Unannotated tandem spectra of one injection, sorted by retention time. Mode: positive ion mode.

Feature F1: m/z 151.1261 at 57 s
m/z        Rel. Int.
---------------------
94.0730    59
103.0550   60
109.0736   53
110.0096   49
110.0827   48
110.9730   43
111.0453   43
112.9517   40
115.0552   44
120.0794   190
122.0626   51
132.0014   54
134.0956   368
135.1031   1000
136.1075   91
136.9294   45
141.0376   44
149.0545   45
149.1145   42
151.1253   335

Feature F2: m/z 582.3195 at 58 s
m/z        Rel. Int.
---------------------
67.0081    155
129.1030   396
130.1045   125
139.0405   125
181.1028   114
213.1025   118
215.1364   411
222.1269   131
227.1381   129
240.1108   146
240.1324   151
281.1138   161
296.9403   172
304.8354   140
348.9283   138
413.9643   123
414.9083   142
454.1951   116
465.2522   133
468.1491   163
473.4519   118
482.6551   118
488.8750   120
496.2292   125
523.1404   116
531.1460   146
580.3503   123
582.3223   1000

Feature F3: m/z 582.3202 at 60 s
m/z        Rel. Int.
---------------------
129.1022   448
133.9739   135
167.0805   124
169.1086   120
196.0801   107
211.1633   105
212.1042   110
213.0909   116
215.1352   246
223.0667   126
226.1643   137
236.9848   110
240.1018   114
240.1299   373
254.1541   105
269.9975   135
327.1952   107
358.8647   105
367.8937   122
382.2039   139
383.2240   124
403.6511   128
426.9740   118
434.5080   131
494.2450   126
549.8987   118
580.7532   109
582.3238   1000

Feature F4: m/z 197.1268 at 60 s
m/z        Rel. Int.
---------------------
97.0748    101
98.0345    92
98.0620    94
101.0546   114
107.0758   121
109.0973   126
112.9452   85
116.9717   117
124.1117   96
129.0203   155
134.9409   87
136.0366   105
136.9316   190
140.0444   83
147.0447   116
151.9993   108
152.1046   105
154.9530   135
155.9779   105
157.0140   152
160.9685   112
163.0330   81
166.1916   99
166.9802   96
174.9688   99
180.0331   94
193.0372   97
197.1273   1000

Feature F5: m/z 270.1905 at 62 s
m/z        Rel. Int.
---------------------
95.0601    242
113.0763   246
117.9358   230
119.0558   278
128.9516   222
129.0918   238
136.9316   645
142.9919   254
150.0475   194
154.9431   266
169.0947   343
172.9473   214
179.0224   290
200.0095   226
214.0128   270
218.0495   198
223.9012   202
229.2154   214
230.9421   198
234.0556   198
236.0787   226
240.2465   242
246.9465   230
246.9809   242
252.9656   278
253.1663   423
253.9605   298
270.1907   1000

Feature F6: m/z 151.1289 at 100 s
m/z        Rel. Int.
---------------------
101.0086   142
106.0608   117
108.0810   63
110.9741   70
116.9307   85
120.0791   125
123.0917   56
125.0580   87
131.9658   54
132.0008   80
134.0967   699
134.9755   48
135.1038   1000
136.0319   77
136.1087   260
136.9294   56
137.0063   60
151.1281   515

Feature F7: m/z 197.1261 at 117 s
m/z        Rel. Int.
---------------------
98.0601    84
100.0746   87
112.0270   117
112.9769   84
117.9271   72
121.0270   114
123.1138   86
124.1085   78
125.1161   79
126.0817   73
135.0079   92
136.9307   191
137.0715   81
140.9668   109
140.9880   87
141.1440   82
141.9610   101
154.0711   73
154.9409   89
156.9608   98
158.9711   72
169.1324   266
170.1350   73
174.9723   93
180.9475   92
184.0583   73
195.0596   95
197.1277   1000

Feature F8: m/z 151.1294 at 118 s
m/z        Rel. Int.
---------------------
90.9757    85
102.0494   90
105.0670   78
106.0629   66
108.0872   75
110.0097   66
112.9536   62
113.9627   74
120.0777   75
121.0840   60
122.0671   95
123.0939   56
131.9681   102
132.0031   109
134.0941   474
135.1025   1000
135.8301   59
136.1063   148
149.0157   73
151.1296   270

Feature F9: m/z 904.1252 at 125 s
m/z        Rel. Int.
---------------------
101.1066   98
254.1478   61
279.1852   72
283.1023   418
284.1096   83
509.9555   54
535.2453   45
574.0008   72
584.0047   54
632.7198   45
641.4000   60
644.0086   1000
645.0184   262
646.0118   152
647.0070   47
648.7191   76
661.5201   118
662.2881   68
665.2723   100
674.8132   76
705.9884   71
726.8375   62
727.0629   53
727.7016   46
791.9329   54
809.7696   69
834.1788   86
861.6181   60

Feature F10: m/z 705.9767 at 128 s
m/z        Rel. Int.
---------------------
130.0637   116
163.0330   178
220.9362   119
224.0681   158
351.9537   126
360.0647   135
415.2004   130
454.8784   103
467.1507   128
474.9429   100
500.6548   103
504.0806   121
507.9801   151
521.1124   135
526.4278   119
529.0750   144
578.0850   171
583.1875   107
586.8796   110
599.9354   155
602.0317   100
612.1791   121
622.0308   194
629.0907   139
644.0089   1000
645.0098   509
645.9899   112
705.9838   167

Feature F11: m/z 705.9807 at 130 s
m/z        Rel. Int.
---------------------
275.1463   122
311.9969   101
320.9257   104
432.4405   104
438.0291   104
452.1278   101
452.8009   97
464.8480   99
490.0284   137
498.1864   99
516.4706   142
532.1282   180
540.0031   115
546.1530   97
568.7775   122
573.1144   108
602.0162   119
609.9358   162
612.4308   117
622.0170   223
625.0191   95
641.2590   189
644.0082   1000
644.0808   99
645.0160   392
646.0290   180
703.6902   140
705.9775   99

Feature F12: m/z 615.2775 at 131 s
m/z        Rel. Int.
---------------------
103.0531   142
129.9412   103
146.0689   117
153.1092   123
179.0705   125
195.1102   97
202.1264   101
221.0901   103
222.1171   117
240.1279   134
247.1098   117
367.8710   146
369.1700   148
376.9154   111
382.0445   140
446.4371   111
448.0998   107
455.9870   101
477.9883   109
511.3724   109
516.7285   101
529.8536   117
540.0771   103
541.9241   138
567.8903   109
604.1741   117
613.2285   146
615.2842   1000

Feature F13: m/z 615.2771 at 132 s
m/z        Rel. Int.
---------------------
128.0740   116
129.1047   258
165.1030   94
181.0949   164
197.9630   84
209.0891   253
222.1220   146
240.1356   145
247.1122   409
248.1133   220
249.1087   110
270.1251   99
278.1504   86
287.1524   86
319.1668   99
323.1686   111
337.1811   89
342.1658   105
343.2195   94
351.1663   91
358.9402   116
370.1817   89
398.9507   121
399.0183   97
518.0413   113
519.2605   92
549.0125   84
615.2753   1000

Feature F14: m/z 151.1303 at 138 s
m/z        Rel. Int.
---------------------
91.0497    124
97.0614    104
98.9747    98
100.9526   80
102.0494   64
104.9813   89
105.0690   104
106.0055   129
115.9557   78
120.0814   118
122.0602   135
123.0961   155
124.9891   122
126.0102   113
126.9682   67
128.0154   133
128.9878   95
132.0038   251
134.0946   495
135.1029   1000
136.1047   151
148.1109   146
151.1288   288

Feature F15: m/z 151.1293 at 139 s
m/z        Rel. Int.
---------------------
92.0552    92
110.0097   69
110.9757   101
118.0633   98
120.0799   246
122.0957   105
124.0142   111
128.0222   82
128.9855   71
131.0734   71
132.0081   82
132.0893   45
134.0961   326
134.9385   82
135.0010   69
135.1025   1000
135.1245   121
136.1077   257
149.0448   132
151.1280   187

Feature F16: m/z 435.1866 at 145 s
m/z        Rel. Int.
---------------------
110.9720   136
143.0362   629
153.0215   351
161.0480   231
171.0320   380
174.0356   154
189.0423   149
207.0502   161
212.0261   158
235.0362   143
257.1119   210
275.1130   174
290.9998   154
294.1294   201
303.1081   466
308.9216   165
321.1187   1000
322.1252   249
323.0151   143
339.1346   414
340.0927   319
341.0109   136
352.1517   145
367.2148   167
390.1708   136
398.6805   143
416.6617   156
433.6602   269

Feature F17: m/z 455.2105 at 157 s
m/z        Rel. Int.
---------------------
106.0609   57
149.1130   59
158.9425   66
169.1323   119
181.0119   55
181.1003   54
185.0940   54
215.1379   1000
216.1404   173
217.1458   86
241.0874   62
260.0739   80
270.1252   90
275.1167   54
330.4036   63
333.9947   59
338.1372   77
367.0890   58
371.1804   55
408.9105   57
409.2170   73
414.1712   58
431.1256   78
438.1959   58
445.1515   57
450.2088   74
453.6782   73
455.2116   327

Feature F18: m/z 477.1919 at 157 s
m/z        Rel. Int.
---------------------
136.0808   94
140.0657   94
216.1437   92
217.0839   91
245.1641   99
263.0563   128
279.9274   105
315.2254   105
342.2285   92
350.8272   97
351.0062   100
351.9800   115
358.1226   104
371.0270   94
375.1056   110
377.0855   107
379.1017   92
383.0957   92
392.3794   100
394.1555   99
395.0173   99
411.1996   92
434.6992   96
446.7023   133
470.5769   97
475.2381   115
475.6808   105
477.1942   1000

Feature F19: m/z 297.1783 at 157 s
m/z        Rel. Int.
---------------------
93.0682    63
97.0724    160
101.0587   57
120.0788   57
139.0758   54
180.9504   52
197.1280   217
198.1283   80
202.9760   75
220.0409   48
223.9461   61
232.9367   63
233.0674   73
239.2422   57
241.0680   58
247.0656   66
251.8181   57
257.1008   57
257.2479   155
261.0216   50
265.0239   49
269.0371   54
269.0959   75
288.0908   60
290.1110   52
293.0063   52
295.1018   59
297.1802   1000

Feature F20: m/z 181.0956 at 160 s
m/z        Rel. Int.
---------------------
97.9698    180
104.0678   99
109.1004   57
113.9635   138
120.9274   59
122.9439   93
123.0476   81
125.0705   192
129.9843   105
135.1051   77
141.9586   209
145.9342   68
151.0170   81
152.0362   118
153.1006   96
154.1490   91
155.9382   76
159.0101   54
159.0477   77
159.9696   73
162.0612   57
164.0511   87
169.0336   110
169.9119   79
179.0092   81
181.0943   1000

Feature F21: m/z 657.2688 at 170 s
m/z        Rel. Int.
---------------------
155.0835   144
157.0971   235
167.0831   148
183.1496   189
185.0966   160
191.0987   151
229.1193   340
235.0937   146
262.1063   167
322.1105   153
332.1449   1000
333.1465   224
343.2195   137
375.0592   171
377.9439   142
485.2517   183
492.8790   142
498.7242   155
503.5492   146
525.6930   139
595.2115   132
608.6783   130
612.1793   146
614.2097   137
649.2568   183
654.3380   431
655.3409   315
657.2784   242

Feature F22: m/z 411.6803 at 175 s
m/z        Rel. Int.
---------------------
143.0798   669
153.1012   270
170.0962   266
171.0732   806
214.0683   273
220.0881   277
233.1160   270
234.9000   277
236.1347   460
253.1033   371
255.0466   277
264.0463   313
269.0902   403
275.1035   270
324.1509   331
338.1173   334
339.0878   291
341.2332   997
342.1033   392
357.6557   281
359.2428   784
360.2234   273
376.1715   331
377.1783   334
395.1377   270
395.1868   1000
406.2125   320
411.6824   899

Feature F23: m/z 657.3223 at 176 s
m/z        Rel. Int.
---------------------
101.0727   144
217.1210   207
229.1132   221
249.1000   140
265.0823   142
314.1375   153
314.1688   354
315.1709   342
324.1283   146
363.1682   182
377.6771   158
432.0477   140
471.2162   153
499.4535   140
499.9651   140
504.4876   140
553.7047   151
561.1947   167
577.2913   173
599.8139   158
622.1667   146
626.2682   234
641.0007   248
648.8261   189
654.3639   169
654.7353   187
655.3480   266
657.3221   1000

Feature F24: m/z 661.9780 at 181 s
m/z        Rel. Int.
---------------------
127.0850   157
135.0011   118
155.0814   317
173.0812   133
183.0742   128
213.0881   150
229.1291   179
233.9463   155
362.0199   125
407.1335   115
462.9663   167
466.9316   118
469.7527   162
477.1490   128
525.1822   147
530.0461   160
557.8146   147
573.1956   133
603.2837   142
617.0640   118
622.0475   160
624.5020   138
638.4199   157
649.1910   130
659.1016   140
659.9866   1000
660.0727   201
660.3098   324

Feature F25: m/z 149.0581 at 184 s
m/z        Rel. Int.
---------------------
44.9329    49
103.0531   139
105.0312   54
107.0487   674
108.0531   122
108.0790   67
120.0777   102
121.0647   69
121.0840   45
122.0671   76
122.0945   65
128.0221   67
131.0492   130
132.0528   54
132.0779   48
134.0952   378
134.9802   51
135.1034   1000
138.0917   59
147.0882   59
149.0586   549

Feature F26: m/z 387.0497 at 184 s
m/z        Rel. Int.
---------------------
107.0484   413
121.0616   97
152.9621   121
162.9816   65
178.9766   122
180.9757   306
181.9871   120
191.9852   94
197.0083   67
198.9892   96
208.9462   68
209.9842   118
211.9413   61
214.1236   73
220.9916   115
223.0298   73
223.9974   335
227.9938   87
238.9976   185
241.0000   240
250.9979   86
315.1582   65
325.0317   80
327.0298   169
328.0309   61
345.0387   189
371.0786   105
387.0530   1000

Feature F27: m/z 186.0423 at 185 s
m/z        Rel. Int.
---------------------
83.9362    64
103.0531   96
107.0481   1000
108.0516   87
109.0537   53
113.0277   42
118.9812   88
121.0635   310
126.0359   422
127.0411   44
132.9928   78
145.9535   42
148.9891   57
149.0606   106
150.0585   84
152.9923   49
156.0277   55
161.1075   47
163.0030   47
163.9814   52
167.9667   55
167.9925   44
169.9820   44
177.0241   47
177.9909   57
179.0001   51
181.9875   49
182.9891   52

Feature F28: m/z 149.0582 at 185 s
m/z        Rel. Int.
---------------------
91.0536    83
103.0488   81
106.0609   61
107.0491   1000
108.0521   85
120.0821   76
121.0249   57
121.0688   68
122.0562   91
122.0958   66
130.0326   105
131.0484   51
132.0711   51
134.0362   83
134.0952   418
135.1034   812
136.1074   64
137.0017   46
139.0429   110
140.9480   66
149.0571   557

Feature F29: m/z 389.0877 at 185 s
m/z        Rel. Int.
---------------------
107.0489   128
152.9643   110
162.9831   96
180.9786   197
183.9784   88
200.9857   113
206.0469   86
209.9810   121
221.0783   146
223.0920   188
223.9974   233
225.0003   94
226.0054   118
226.9763   85
227.9969   119
238.9976   181
240.9987   209
242.9961   143
252.0836   90
252.9890   88
318.7546   96
327.0261   148
331.1456   91
354.1489   85
355.1025   110
369.0396   115
371.0774   112
387.0500   1000

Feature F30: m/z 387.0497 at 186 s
m/z        Rel. Int.
---------------------
107.0480   280
108.0542   121
171.1127   115
180.9783   236
198.9870   212
200.0998   119
205.0139   167
215.1452   122
223.0275   176
223.9984   247
227.1172   126
231.0059   119
238.9973   347
241.0040   260
241.0340   171
250.9945   145
324.1641   128
327.0320   315
331.1420   145
333.1696   128
334.1329   130
346.0423   184
346.1756   208
362.0843   119
363.1758   121
371.2111   117
385.1396   189
387.0528   1000

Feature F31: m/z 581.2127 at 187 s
m/z        Rel. Int.
---------------------
159.0151   143
164.9292   140
183.0742   143
205.0172   825
206.0267   259
223.0272   943
224.0325   239
233.1312   138
241.0387   428
242.0516   154
259.0459   221
261.0634   140
333.1805   138
356.1042   162
371.0796   765
372.0825   158
389.0851   270
413.0419   147
415.1510   485
417.1707   193
433.1666   1000
448.1757   162
451.1828   173
455.1036   149
474.1454   143
498.6753   178
578.7792   195
579.2725   206

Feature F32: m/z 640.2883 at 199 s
m/z        Rel. Int.
---------------------
121.0316   434
143.0826   343
153.9812   355
159.0755   398
187.1075   771
210.0948   416
227.1444   337
241.0867   361
244.1264   500
268.1272   343
353.1087   349
357.1756   1000
368.2302   361
370.1805   361
415.2251   349
425.9923   446
444.1655   349
472.1976   343
481.2882   494
527.2415   343
567.2507   385
585.2532   434
587.6906   385
593.2084   416
622.7579   374
629.2432   380
638.3155   645
640.2978   512

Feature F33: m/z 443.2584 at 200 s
m/z        Rel. Int.
---------------------
96.0778    68
187.0471   64
191.0961   76
211.1430   71
228.0390   69
229.1253   70
230.1114   75
233.1252   1000
234.1297   233
235.0099   89
235.1219   82
237.1750   79
237.9603   80
251.1354   157
252.1439   65
255.1484   82
281.1342   77
289.9348   74
290.1348   79
303.1036   69
343.0833   74
367.1501   99
372.8042   86
378.1492   76
386.1598   90
402.1096   65
415.1277   65
425.7293   74

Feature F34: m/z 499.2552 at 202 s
m/z        Rel. Int.
---------------------
163.0890   97
191.0785   145
209.0946   145
211.1403   112
217.1171   333
249.1028   100
296.1620   171
311.0802   102
314.1693   1000
315.1728   237
328.6731   131
329.3481   108
342.6802   164
343.1680   105
348.1373   96
355.1797   118
363.1736   280
386.2184   99
391.2035   128
416.8487   114
418.4960   118
444.1736   100
446.2091   139
447.0346   125
447.2140   102
474.2069   203
490.2566   233
491.2577   105

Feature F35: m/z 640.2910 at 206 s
m/z        Rel. Int.
---------------------
148.0616   271
171.0755   453
183.1468   370
208.1177   288
243.1491   263
268.1248   300
268.1696   268
274.1175   321
280.1260   259
325.1482   350
344.3489   333
381.1234   259
397.1834   584
415.1797   617
415.4441   271
416.1749   622
416.2087   284
496.8018   276
526.2867   399
547.2051   280
574.1730   284
576.8993   296
585.2489   1000
586.1716   271
612.3076   309
613.8401   288
629.2010   288
633.6269   313

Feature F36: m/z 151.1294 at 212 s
m/z        Rel. Int.
---------------------
91.0537    47
93.0280    66
106.0632   94
107.0471   68
107.0726   70
108.9894   58
109.0704   59
120.0790   147
121.0798   68
121.0973   65
122.0211   75
124.1142   78
125.9859   51
128.0179   48
128.9903   42
132.0029   63
132.9326   50
133.0841   67
134.0941   274
135.1040   1000
136.1109   179
136.1344   64
137.1067   54
137.1533   45
142.0181   50
143.9935   57
149.0621   48
151.1306   173

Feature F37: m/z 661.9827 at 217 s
m/z        Rel. Int.
---------------------
168.0648   95
171.0788   141
189.0573   127
211.1490   86
339.0146   109
365.1355   100
393.8829   100
408.1341   97
413.4101   93
417.4422   93
454.9508   86
458.2125   100
459.1289   91
475.9847   109
480.0662   91
484.2046   120
530.9355   88
531.9908   123
541.1231   88
549.4559   107
583.8320   84
591.1304   116
592.2632   86
630.6844   86
633.0107   102
658.2844   91
658.3354   97
659.9812   1000

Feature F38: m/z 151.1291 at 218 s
m/z        Rel. Int.
---------------------
91.0536    77
93.0702    66
105.9605   74
106.0630   76
110.0135   80
110.9721   77
112.9897   55
116.9998   78
117.0579   62
120.0780   116
132.0047   153
134.0947   580
134.9410   102
135.0428   108
135.1035   1000
135.8395   48
136.1086   223
137.1114   78
149.1204   71
151.1290   353

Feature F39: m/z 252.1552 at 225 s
m/z        Rel. Int.
---------------------
91.0555    53
109.9597   52
114.9508   65
136.0709   97
146.9966   123
148.9624   63
152.9530   56
156.9964   50
158.0105   53
162.0056   50
162.9798   60
165.0566   128
171.9051   59
179.0067   51
186.0213   60
188.0190   60
189.0437   52
191.1346   54
192.9853   50
205.0769   50
206.1150   112
220.9571   74
223.0061   53
232.1508   54
234.1474   50
242.0951   67
250.1724   64
252.1561   1000

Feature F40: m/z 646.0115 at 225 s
m/z        Rel. Int.
---------------------
215.1326   44
232.1417   47
267.1017   43
306.1228   41
326.1828   51
328.0169   67
333.1080   50
339.9315   54
366.9291   48
398.9034   54
406.4514   54
417.9427   42
433.4306   70
482.7082   53
485.0460   44
492.1551   45
508.4427   57
523.2277   70
542.0543   43
578.4301   52
604.7668   46
608.0308   44
627.8839   45
634.5090   52
635.7379   54
643.1307   46
644.0110   1000
646.0189   103

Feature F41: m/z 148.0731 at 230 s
m/z        Rel. Int.
---------------------
97.9932    81
103.0532   66
104.0070   166
104.0496   48
106.0032   105
118.0376   74
120.0809   86
124.0140   86
131.0280   105
134.0132   61
134.0973   437
135.1028   1000
136.8784   74
137.0601   69
139.0641   61
146.0570   55

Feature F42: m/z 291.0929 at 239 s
m/z        Rel. Int.
---------------------
91.0556    79
97.9932    110
115.9816   73
135.1099   71
148.0312   54
162.0918   91
176.9358   85
176.9967   84
178.9987   76
193.9986   73
220.0204   67
223.0210   60
224.0505   99
230.1991   108
233.1040   96
237.0648   76
245.0895   59
247.9957   104
248.1493   87
248.9965   54
252.1690   70
263.9366   115
272.7288   118
273.2188   84
275.9990   93
280.1041   84
282.9191   98
291.0930   1000

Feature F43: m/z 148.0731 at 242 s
m/z        Rel. Int.
---------------------
100.9887   50
102.0113   51
104.9876   62
105.9925   96
117.0709   83
118.0613   87
120.0760   118
122.0186   63
122.0940   85
124.0145   75
128.9801   55
130.0684   48
131.0121   53
132.0026   113
134.0946   336
135.1020   1000
136.0739   54

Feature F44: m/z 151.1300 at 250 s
m/z        Rel. Int.
---------------------
103.0552   50
107.0738   87
110.9734   100
116.9653   58
120.0809   94
121.0775   59
122.0654   62
126.9997   52
132.0013   51
133.0014   45
134.0961   231
135.1033   1000
136.1039   114
148.1138   59
151.1299   404

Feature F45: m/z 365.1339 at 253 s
m/z        Rel. Int.
---------------------
151.0855   125
181.9825   116
184.9342   143
205.0995   139
218.0967   157
220.9570   128
229.1583   148
246.9372   143
248.9586   141
254.9037   172
270.0466   123
275.9061   159
292.1075   150
294.6847   119
296.1385   128
300.1454   114
306.9484   159
307.1227   150
308.9985   114
314.1944   112
317.0501   152
319.1953   114
334.9592   132
337.2030   130
339.8908   112
344.8363   139
359.2268   128
365.1333   1000

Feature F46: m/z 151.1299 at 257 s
m/z        Rel. Int.
---------------------
88.0123    52
107.0667   79
110.9776   102
118.9185   42
120.0795   138
132.0013   69
134.0941   396
135.1034   1000
136.1074   176
137.1065   42
149.0765   49
151.1304   103

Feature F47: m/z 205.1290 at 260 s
m/z        Rel. Int.
---------------------
100.9886   66
103.0591   84
105.0670   95
115.0531   80
116.9674   80
117.0671   161
118.0526   70
127.0064   102
127.0535   115
130.0387   82
140.9786   80
143.0671   102
144.0809   1000
145.0856   190
155.0621   139
158.0954   113
160.9509   89
165.0084   72
178.1219   197
180.0919   82
183.0095   82
184.0205   105
186.0889   111
187.0948   62
203.1149   116
205.1304   146

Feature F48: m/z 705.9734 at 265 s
m/z        Rel. Int.
---------------------
130.0773   99
189.0874   153
204.9342   101
221.1167   112
230.0087   112
264.9493   105
270.9697   112
345.0914   95
370.2223   120
425.0271   105
432.1053   95
469.8949   147
473.9113   114
547.9684   147
548.8820   107
568.8914   132
571.6051   112
579.0137   114
597.9872   130
598.9755   130
604.4384   120
605.4320   132
612.3466   122
622.0256   190
644.0145   1000
645.0137   252
663.9745   114
705.9727   163

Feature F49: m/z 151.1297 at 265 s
m/z        Rel. Int.
---------------------
95.0718    50
107.0470   47
107.0840   57
120.0807   112
122.0803   56
132.0056   70
134.0958   441
135.1034   1000
136.1082   96
148.1134   56
151.1302   424

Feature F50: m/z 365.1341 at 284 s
m/z        Rel. Int.
---------------------
130.9595   134
135.0033   157
139.0898   182
143.8930   134
147.0447   143
192.9879   148
193.9928   148
199.1268   150
224.9508   118
225.1359   146
231.1086   141
246.1122   122
254.9384   148
274.9153   129
284.1016   132
285.9766   132
297.9083   118
297.9667   132
305.6665   173
308.1350   118
318.0016   122
322.0175   148
336.1270   143
341.1468   148
342.1621   129
350.2383   152
357.1551   129
365.1359   1000

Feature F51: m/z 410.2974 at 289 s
m/z        Rel. Int.
---------------------
211.9826   101
230.9241   106
243.0869   112
254.9402   140
256.8806   106
260.9861   112
267.9153   127
292.1654   101
294.2237   112
310.2453   116
311.2463   127
330.8055   144
331.2216   119
341.2351   136
344.6923   151
345.9349   110
356.4184   108
356.9747   140
357.0800   127
359.2437   172
364.9965   127
372.0474   116
376.2704   151
376.9966   108
377.0236   153
392.2876   295
393.2959   144
410.2997   1000

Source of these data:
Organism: Actinomyces meyeri
MS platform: maXis
Material: biofilm extract
Data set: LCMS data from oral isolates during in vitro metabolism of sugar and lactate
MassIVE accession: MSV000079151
